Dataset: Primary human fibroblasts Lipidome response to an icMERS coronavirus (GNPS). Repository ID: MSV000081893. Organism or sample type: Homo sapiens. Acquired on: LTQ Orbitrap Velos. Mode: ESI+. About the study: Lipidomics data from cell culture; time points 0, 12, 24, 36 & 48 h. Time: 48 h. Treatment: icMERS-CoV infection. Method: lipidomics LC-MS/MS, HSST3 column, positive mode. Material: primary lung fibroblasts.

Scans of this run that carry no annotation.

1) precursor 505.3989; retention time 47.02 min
191.0865 8, 221.2450 17, 233.1779 9,
264.1495 8, 281.0938 7, 283.0480 27,
407.3460 9, 419.8747 12, 429.4662 8,
431.3499 7, 445.4294 17, 449.3625 9,
487.5392 100, 488.4413 17

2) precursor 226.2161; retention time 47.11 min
140.1405 2, 141.1539 12, 150.1833 27,
166.1129 50, 167.2029 100, 168.1069 3,
169.1883 5, 184.1731 3, 208.2080 24,
209.2446 16, 210.0793 2

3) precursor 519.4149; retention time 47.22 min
281.1954 5, 313.2989 5, 407.3725 4,
419.3745 7, 431.3521 7, 459.4843 13,
461.4930 11, 463.3607 46, 475.4574 9,
483.5760 12, 487.5376 5, 501.4853 100,
502.3900 13, 503.4311 8

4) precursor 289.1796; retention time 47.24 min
137.1587 11, 161.1570 8, 177.1736 12,
187.2214 7, 201.1666 8, 205.1256 14,
227.1880 9, 229.2154 25, 230.1577 10,
231.2687 11, 243.2359 7, 247.0987 16,
271.2090 100, 272.2407 36

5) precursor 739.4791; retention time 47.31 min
184.0261 41, 185.0761 5, 227.2074 5,
255.2884 5, 340.3672 2, 503.3913 3,
556.5530 7, 598.5967 2, 615.6783 2,
679.7775 5, 680.5533 100, 681.6232 3,
721.6523 8, 722.6794 2

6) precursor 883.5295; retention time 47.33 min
283.0477 64, 283.9024 2, 601.6683 27,
623.6442 100, 624.3661 2, 627.5226 3,
641.6528 7

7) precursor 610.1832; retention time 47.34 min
149.0444 20, 167.0547 5, 221.0834 29,
225.0420 3, 239.0939 19, 266.9980 5,
281.0502 14, 285.0087 38, 299.0607 24,
344.9752 7, 355.0686 100, 400.9835 12,
415.0349 10, 418.9940 9

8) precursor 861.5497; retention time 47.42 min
299.0948 10, 505.4091 12, 523.2282 9,
555.3312 10, 601.5958 100, 605.5163 8,
676.5386 25, 774.4769 10, 776.6367 81,
801.9308 24, 825.8903 9, 833.8347 8,
843.7761 44, 844.7152 44

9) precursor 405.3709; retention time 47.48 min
293.2755 100, 294.2293 11, 347.3454 3,
387.3261 19, 388.3353 5

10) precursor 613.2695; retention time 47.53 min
239.2405 33, 239.8818 2, 340.0451 21,
356.2403 3, 357.1337 4, 358.1100 4,
596.2216 100

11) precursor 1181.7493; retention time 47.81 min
329.2805 99, 420.2246 72, 823.7407 85,
826.7916 78, 873.8920 64, 875.4912 81,
909.7245 57, 1007.7037 73, 1094.2168 75,
1114.4767 75, 1124.0504 99, 1131.5499 64,
1163.4535 100, 1164.1927 82

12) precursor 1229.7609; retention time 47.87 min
401.4210 44, 602.3781 70, 701.4397 65,
777.9346 35, 905.7065 67, 916.7931 33,
929.8649 38, 938.8898 100, 945.7039 76,
949.7805 40, 1117.4298 36, 1169.7695 58,
1209.9694 36, 1211.8962 97

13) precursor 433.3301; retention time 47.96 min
95.0852 3, 97.1012 2, 98.9839 100,
109.1007 4, 111.1167 2, 121.1007 2,
123.1167 4, 149.0227 11, 149.1320 2,
151.1477 2, 163.1482 2, 208.9523 11,
210.9489 13, 401.3928 3

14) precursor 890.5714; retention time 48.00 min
623.7133 31, 624.5980 100, 630.6705 11,
803.6136 13, 805.6482 21, 806.5735 8,
818.7561 6, 827.8346 7, 830.6298 10,
832.8253 7, 855.7394 9, 858.6647 64,
859.4238 8, 872.7664 29

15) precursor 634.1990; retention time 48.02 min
227.2775 4, 377.3305 6, 450.9333 4,
491.2893 4, 573.7514 8, 574.6221 11,
575.5854 5, 576.5116 5, 598.6055 4,
599.6731 3, 615.6645 9, 616.6166 40,
617.4918 100, 618.0992 4

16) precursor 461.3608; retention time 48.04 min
83.0770 6, 85.0846 22, 99.0538 28,
113.1167 3, 141.0706 72, 148.9794 8,
155.0713 42, 167.0664 3, 289.0782 100,
302.3704 6, 303.1630 67, 307.2224 53,
321.2203 44, 443.4648 7

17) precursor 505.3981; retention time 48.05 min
283.1583 6, 359.3700 5, 377.3856 6,
383.2252 5, 389.3135 4, 445.4746 18,
447.5264 7, 449.3396 14, 469.5616 12,
470.3829 6, 473.3308 19, 487.4318 100,
496.9550 15, 497.5663 8

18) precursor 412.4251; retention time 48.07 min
167.1341 8, 209.1779 4, 283.1582 6,
301.1776 31, 338.4115 17, 340.3828 6,
342.3010 15, 352.4349 24, 354.3708 6,
370.4569 5, 377.4611 39, 378.2486 4,
394.4445 100, 395.4634 65

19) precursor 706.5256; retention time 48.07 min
184.0728 100, 185.0764 26, 186.0772 12,
706.5263 2

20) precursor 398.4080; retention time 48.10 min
109.1006 12, 159.0917 8, 167.0588 8,
266.7141 7, 293.2488 8, 324.3597 14,
368.3875 15, 370.4034 100, 380.3873 63

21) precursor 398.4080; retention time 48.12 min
127.0645 7, 199.0786 6, 267.1386 5,
299.2036 50, 310.3399 5, 322.8134 5,
339.3654 4, 340.3895 6, 343.2233 4,
362.2923 4, 363.3631 9, 368.3562 12,
380.4192 100, 381.3578 48

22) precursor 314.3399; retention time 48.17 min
283.3368 4, 296.3459 100, 297.3129 9

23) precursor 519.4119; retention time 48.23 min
165.1798 12, 249.2406 9, 263.2786 8,
281.1855 10, 326.1871 8, 431.4767 8,
441.2701 13, 459.4378 9, 461.3962 19,
473.5041 16, 475.6614 12, 483.5667 22,
501.5948 100, 502.5805 27

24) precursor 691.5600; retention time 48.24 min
184.0727 100, 185.0763 27, 186.0769 12

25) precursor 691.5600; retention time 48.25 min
184.0640 100, 185.0512 38, 186.0821 15,
567.6445 6, 672.7429 3, 673.7060 23,
674.6776 2

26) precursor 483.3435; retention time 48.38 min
283.1564 9, 329.2923 35, 343.2620 20,
344.3268 8, 422.6879 9, 423.3814 22,
424.8996 9, 437.4520 15, 464.5140 46,
465.4663 100, 466.4965 67, 475.0823 14

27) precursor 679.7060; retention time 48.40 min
184.0597 20, 184.9712 5, 340.4170 100,
341.3296 3, 567.4604 4, 623.5059 26,
661.6329 6, 662.5921 9

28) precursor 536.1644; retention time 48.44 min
147.0651 3, 149.0443 56, 167.0548 16,
221.0834 10, 223.0627 10, 225.0420 4,
239.0938 7, 281.0502 57, 299.0608 100,
326.9643 5, 341.0165 7, 344.9749 24,
359.0272 16, 415.0351 39

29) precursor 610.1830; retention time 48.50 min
149.0443 46, 167.0548 14, 221.0833 53,
225.0419 7, 239.0938 35, 266.9977 10,
281.0501 26, 285.0086 100, 299.0607 50,
344.9750 16, 355.0685 98, 400.9832 25,
415.0345 9, 418.9936 18

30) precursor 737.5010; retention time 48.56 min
171.1369 5, 184.0726 100, 185.0762 14,
309.2789 2, 311.2925 3, 596.4730 26,
737.5057 4

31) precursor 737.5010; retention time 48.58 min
184.0269 12, 595.6006 10, 596.5787 100,
597.5443 3, 677.6071 3, 678.7133 3,
679.6321 3, 718.6403 2, 719.8167 7

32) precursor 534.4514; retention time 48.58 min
99.0441 22, 105.0004 38, 106.9959 100,
109.1011 49, 116.9424 22, 123.1159 48,
262.2524 30, 327.3321 21, 444.4307 22,
474.8741 24, 475.2695 24, 489.7118 26,
520.4876 21, 520.8845 22

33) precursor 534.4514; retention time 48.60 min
275.1123 14, 348.2643 20, 447.4178 34,
461.3239 14, 475.5511 26, 476.5833 29,
488.5792 13, 492.6861 17, 498.4665 12,
499.3255 13, 502.6810 25, 515.9045 40,
517.5446 100, 525.2453 26

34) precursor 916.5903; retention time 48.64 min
286.9879 60, 310.0399 62, 469.4002 64,
470.4163 46, 649.6299 17, 650.6468 100,
676.5141 22, 829.6711 17, 831.6179 30,
856.8920 16, 857.6414 35, 884.8147 60,
898.2119 40, 899.2883 59

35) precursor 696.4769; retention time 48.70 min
221.1527 61, 222.1562 33, 363.1708 83,
364.1743 100, 419.2321 31, 420.2372 46,
527.2560 37, 528.2573 81, 536.3029 22,
583.3201 16, 584.3194 70, 592.3607 28,
640.3812 33, 648.4247 22

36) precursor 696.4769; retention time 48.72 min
420.3406 3, 476.4684 3, 584.4347 3,
633.5545 5, 639.5771 3, 640.5350 30,
648.5245 10, 678.9395 8, 679.6151 100,
680.5010 3

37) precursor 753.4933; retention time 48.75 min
146.9812 88, 147.9845 5, 184.0727 31,
185.0757 3, 439.2190 2, 547.4697 6,
548.4730 33, 569.4515 16, 570.4556 100,
693.4412 6, 694.4470 70

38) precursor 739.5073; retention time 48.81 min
184.1332 23, 185.0714 5, 340.2679 5,
556.5209 5, 598.5984 38, 608.7715 5,
609.4830 6, 641.5513 8, 679.5530 41,
680.5316 100, 681.6183 14, 695.6622 8,
721.4858 31, 722.6378 7

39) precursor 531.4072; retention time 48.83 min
111.0693 6, 125.1049 2, 185.2268 3,
273.2114 40, 291.2095 32, 345.2424 100,
363.3077 2, 475.3840 4, 512.5739 3,
513.4980 59

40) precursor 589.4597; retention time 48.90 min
251.2545 11, 339.3894 12, 353.2327 9,
501.4856 14, 513.3685 8, 515.3822 12,
529.5010 17, 531.4201 80, 533.5226 13,
543.5376 12, 553.6196 8, 570.7136 25,
571.6289 100, 572.5028 9

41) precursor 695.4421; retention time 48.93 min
184.0727 66, 185.0763 20, 186.0766 13,
193.1577 13, 221.1526 58, 227.1997 9,
228.2032 10, 255.2310 10, 256.2344 11,
307.1080 21, 363.1705 100, 419.2327 29,
527.2531 21, 583.3154 15

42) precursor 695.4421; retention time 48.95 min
184.0610 3, 336.2809 3, 363.1663 5,
419.2299 17, 475.3422 17, 565.4538 3,
570.5582 3, 583.3892 8, 621.4334 8,
639.4499 70, 647.4785 100, 648.1861 3,
661.4762 3, 677.5522 11

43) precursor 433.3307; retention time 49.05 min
95.0855 2, 97.1010 3, 98.9840 100,
109.1008 6, 111.1164 2, 123.1165 4,
137.1317 2, 149.0229 3, 149.0592 25,
150.0628 3, 151.1470 2, 208.9523 14,
210.9493 17, 212.9463 2

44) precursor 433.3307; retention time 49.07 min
85.0901 24, 99.0975 12, 127.0860 50,
141.0788 54, 149.0412 22, 275.1280 100,
289.1068 89, 293.2686 25, 307.2094 28,
320.9552 71, 322.9444 43, 375.4158 10,
415.3638 57, 416.3110 20

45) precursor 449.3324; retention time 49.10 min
85.1032 12, 86.1000 10, 99.1310 14,
142.1681 47, 143.1235 15, 289.0784 30,
290.2004 95, 291.2795 89, 308.2755 29,
309.2780 24, 389.3101 12, 413.4705 19,
431.4893 100, 433.2827 10

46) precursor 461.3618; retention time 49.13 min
85.1038 19, 99.1006 26, 113.0939 7,
141.1290 59, 149.0227 7, 155.0951 56,
287.9128 2, 289.1228 100, 301.8812 3,
303.1249 89, 307.2570 27, 321.2224 25,
443.4458 8

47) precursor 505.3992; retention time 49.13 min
221.2396 6, 277.2778 6, 282.8477 7,
419.4401 8, 429.3792 10, 433.3845 7,
445.4482 16, 447.4514 6, 449.3339 11,
469.5540 7, 487.5153 100, 488.4224 23,
489.2503 8, 497.0170 28

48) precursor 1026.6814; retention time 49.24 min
227.1581 19, 283.2227 9, 520.7245 8,
521.5516 11, 522.6151 8, 854.8501 10,
864.6169 14, 868.6370 12, 884.9294 8,
898.3977 20, 941.5948 18, 966.9316 9,
1008.7883 100, 1009.5731 32

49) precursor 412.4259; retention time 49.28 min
300.3600 14, 301.1656 35, 313.3079 3,
325.0875 4, 338.3175 13, 339.3817 3,
352.3713 5, 354.6501 5, 355.4083 3,
367.4094 16, 377.3946 9, 382.4402 4,
394.3941 100, 395.3827 32

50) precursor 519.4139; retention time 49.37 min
281.0621 12, 347.3974 5, 353.3831 5,
401.3088 5, 432.4463 10, 443.3734 6,
459.4823 11, 461.4979 12, 463.3220 12,
475.4824 6, 483.5689 10, 501.4839 100,
502.4359 15, 503.1977 11

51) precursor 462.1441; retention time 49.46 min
108.0247 5, 149.0446 19, 167.0573 7,
184.0694 9, 185.0234 5, 196.1696 5,
225.0429 7, 232.9000 5, 271.8485 5,
341.0156 17, 342.0174 50, 359.0276 30,
360.0277 100, 430.0881 26

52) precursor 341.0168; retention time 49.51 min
91.0571 1, 324.9854 35, 326.9654 1,
341.0166 100

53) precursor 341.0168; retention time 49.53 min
179.1958 3, 183.0374 3, 209.1978 3,
267.1709 6, 277.2772 3, 281.2121 9,
282.3380 3, 285.3452 4, 305.0480 6,
322.3920 8, 323.2471 33, 324.0968 3,
325.0251 100, 326.0283 17

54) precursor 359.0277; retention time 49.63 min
137.0578 13, 169.1599 5, 219.2562 5,
241.1000 13, 259.1742 8, 269.2281 14,
271.2046 15, 275.7020 8, 281.0639 7,
315.2220 10, 317.3725 21, 319.8682 14,
341.3374 100, 342.0829 28

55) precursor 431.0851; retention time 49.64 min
341.0720 17, 342.0737 16, 343.0606 100,
360.8762 4

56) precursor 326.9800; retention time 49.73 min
215.0696 1, 310.9628 1, 311.9583 1,
326.9830 100

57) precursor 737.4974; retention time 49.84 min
184.1361 10, 552.5650 37, 554.6258 6,
596.6786 30, 639.6324 7, 677.6627 8,
678.6077 100, 679.5443 83, 680.5310 5,
691.7366 5, 701.8741 4, 718.9952 5,
719.7861 16, 720.5382 8

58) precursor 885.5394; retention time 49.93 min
264.9810 3, 282.9777 100, 283.7611 3,
603.5969 49, 621.4973 3, 625.5892 67,
643.6973 8

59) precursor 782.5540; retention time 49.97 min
184.0587 100, 185.0350 27, 185.9944 9,
597.6222 4, 599.7738 3, 641.6396 4,
695.6038 3, 723.6257 16, 764.7662 2

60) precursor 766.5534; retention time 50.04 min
184.1497 14, 581.7430 4, 624.0436 4,
625.6230 100, 647.7281 4, 661.6252 4,
679.5464 68, 680.6106 3, 707.5990 11,
708.7858 5, 734.8173 4, 748.7737 22,
749.6854 46, 750.7585 4

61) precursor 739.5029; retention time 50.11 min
95.0856 3, 109.1003 3, 121.1007 2,
184.0727 69, 185.0767 9, 203.1775 3,
237.2210 3, 311.2567 17, 312.2610 16,
335.3419 2, 597.4827 5, 598.4889 100,
606.3670 3, 641.4441 3

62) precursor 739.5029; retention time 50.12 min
184.1091 2, 597.8215 9, 598.5931 100,
599.3732 3, 608.8623 3, 680.5496 9,
681.6398 6, 721.7413 13, 722.4633 36

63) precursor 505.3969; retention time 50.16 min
246.3020 17, 249.1477 17, 281.0942 18,
379.4144 22, 393.2668 20, 417.1494 40,
419.6720 17, 445.2702 55, 447.4265 80,
449.4828 32, 470.7688 18, 488.5388 67,
497.0103 100, 497.8556 18

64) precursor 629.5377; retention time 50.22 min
203.2408 3, 204.2087 2, 269.3338 3,
270.2549 5, 271.2640 3, 341.3786 49,
342.3597 100, 343.3520 66, 344.2341 4,
397.4825 3, 611.6945 4

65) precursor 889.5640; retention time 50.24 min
342.3536 4, 343.3441 4, 344.3892 5,
345.3982 2, 603.5666 3, 627.6090 20,
628.6061 30, 629.6365 100, 758.6925 3,
857.7200 17, 871.6478 9

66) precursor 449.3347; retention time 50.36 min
85.0907 11, 141.1003 45, 142.1879 25,
143.1684 6, 289.2556 27, 290.2126 46,
291.1780 62, 308.3171 18, 309.2957 21,
391.4797 10, 413.4417 14, 431.4879 100,
432.4549 18, 433.1777 71

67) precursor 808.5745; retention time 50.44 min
184.0737 100, 185.0496 24, 186.0816 10,
537.4967 4, 621.6199 7, 623.6313 10,
648.7332 2, 649.6710 8, 650.6663 8,
666.5651 5, 678.6666 4, 750.7158 3,
762.8041 3, 790.7484 6

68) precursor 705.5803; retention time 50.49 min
184.0932 100, 185.0796 27, 186.0434 7,
686.7017 6, 687.6864 13

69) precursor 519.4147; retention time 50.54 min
123.0796 6, 401.4598 5, 425.2377 5,
443.1914 9, 459.5166 8, 461.4352 16,
462.8307 5, 463.5120 6, 484.3926 4,
487.5172 4, 501.5598 100, 502.5648 18,
503.2715 15, 510.7747 5

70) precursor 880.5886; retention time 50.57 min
183.9816 100, 570.4650 8, 614.6145 9,
625.5897 52, 696.7559 8, 786.8110 9,
804.8397 9, 820.6484 29, 822.7958 49,
836.7843 9, 838.3429 8, 844.9563 8,
848.7788 13, 862.8453 59

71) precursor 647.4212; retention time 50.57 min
479.2333 10, 535.2954 68, 591.3578 100,
647.4202 69

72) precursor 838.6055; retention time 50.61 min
184.0668 5, 629.6047 3, 651.6326 4,
652.8678 14, 653.6742 100, 654.6644 4,
697.6180 45, 706.5647 2, 740.8478 3,
778.8975 3, 780.5598 9, 806.8976 3,
820.6909 13, 821.7953 4

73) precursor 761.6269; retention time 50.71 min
184.0469 100, 185.0667 19, 281.1167 11,
282.1010 13, 283.0739 14, 431.4916 7,
504.2932 11, 505.2632 19, 506.2653 17,
576.6788 57, 702.6984 6, 703.7104 15,
743.6581 32, 744.7589 19

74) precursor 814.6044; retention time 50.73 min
184.0875 18, 341.3766 6, 627.6686 51,
628.6259 16, 629.6723 100, 630.6790 6,
673.6317 23, 694.0745 7, 703.7427 5,
716.8131 6, 754.7969 6, 755.6492 22,
756.7157 7, 796.7729 16

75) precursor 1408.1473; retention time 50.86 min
685.8184 2, 686.7429 2, 703.7622 69,
704.7554 100, 705.7563 45, 717.8274 3,
718.7488 4, 886.8569 40, 887.8315 69,
888.8152 38

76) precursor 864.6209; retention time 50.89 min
521.6844 17, 522.6907 18, 539.5793 5,
540.6868 11, 609.5745 6, 647.7737 5,
679.8011 44, 725.6956 5, 752.8785 5,
788.7798 5, 804.8586 10, 806.8157 28,
846.7882 100, 847.7220 26

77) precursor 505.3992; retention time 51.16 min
283.0874 6, 405.3631 4, 413.4104 5,
427.5094 4, 445.4653 12, 447.4746 8,
449.5132 7, 461.4235 4, 463.4773 4,
469.4817 8, 473.5149 8, 475.5377 43,
487.5714 100, 497.0770 21

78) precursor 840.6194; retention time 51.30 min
184.0159 24, 577.6907 11, 627.7076 7,
653.6719 12, 654.7014 15, 655.7606 100,
657.5538 14, 753.7269 5, 764.8199 4,
781.6025 65, 782.7518 13, 804.6842 5,
822.7031 24, 823.6744 7

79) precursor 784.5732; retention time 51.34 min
184.0703 100, 185.0345 22, 186.0213 5,
207.9844 13, 577.6198 13, 599.5962 6,
686.6454 10, 697.6262 14, 724.7004 4,
725.6035 4, 766.8204 2

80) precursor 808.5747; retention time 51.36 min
184.0664 100, 185.0661 24, 186.0451 9,
227.1931 12, 255.2156 5, 283.2969 19,
623.6163 4, 649.6216 2, 650.5768 3,
721.6898 2

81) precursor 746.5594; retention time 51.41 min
184.0696 100, 185.0428 24, 186.0022 8,
686.5540 5, 687.5240 12, 728.7572 3

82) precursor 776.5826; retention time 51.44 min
184.0293 100, 392.4082 2, 504.4375 2,
512.4599 2, 577.6954 2, 591.6151 24,
635.6180 76, 636.3065 3, 717.5881 3,
732.8420 3, 733.7040 3, 758.7832 8

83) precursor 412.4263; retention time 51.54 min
189.1496 4, 270.3081 3, 282.3456 5,
295.2469 4, 301.2028 40, 353.2654 8,
357.4077 4, 367.4206 3, 368.4376 9,
376.3774 6, 377.4117 13, 394.4288 99,
395.4115 100, 396.2924 7

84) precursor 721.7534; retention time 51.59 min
184.0727 100, 185.0762 23, 186.0770 16,
198.0878 2, 386.2755 2, 406.4052 2

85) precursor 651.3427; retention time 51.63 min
277.2803 9, 295.2840 67, 322.0464 32,
591.7104 2, 594.5969 3, 595.5627 3,
632.6711 7, 634.2827 100

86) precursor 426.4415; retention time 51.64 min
384.4685 2, 408.4983 100, 409.4143 22

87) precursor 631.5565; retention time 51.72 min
163.1182 15, 268.2844 16, 272.3120 18,
289.2854 18, 290.2957 18, 342.3352 17,
343.4170 13, 345.2969 47, 346.2906 86,
347.3285 62, 557.6721 21, 573.6110 17,
575.6386 13, 613.5844 100

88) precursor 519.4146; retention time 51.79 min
123.1044 3, 421.5188 5, 435.4818 4,
443.3600 6, 445.3442 4, 447.5352 3,
459.3891 11, 461.4358 14, 463.4013 7,
483.5336 18, 500.6101 4, 501.5246 100,
502.4627 13, 503.2256 10

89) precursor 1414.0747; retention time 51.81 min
705.9856 2, 706.7266 65, 707.6886 100,
708.6770 50, 720.7450 9, 721.6921 15,
722.7122 8, 889.7113 4, 890.7695 8,
891.8650 4, 1355.2273 5

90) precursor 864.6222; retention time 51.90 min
478.4135 8, 540.7002 44, 609.6350 20,
679.6838 100, 702.7454 9, 732.7816 5,
733.6660 38, 779.7008 11, 788.8811 6,
804.7155 10, 806.0098 8, 806.6935 20,
846.8431 29, 847.7950 23

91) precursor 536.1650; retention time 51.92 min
149.0443 43, 167.0549 14, 221.0834 10,
223.0628 9, 239.0938 6, 281.0503 59,
299.0608 100, 326.9645 3, 341.0166 8,
344.9752 15, 357.3907 4, 359.0274 15,
415.0351 54, 503.1052 6
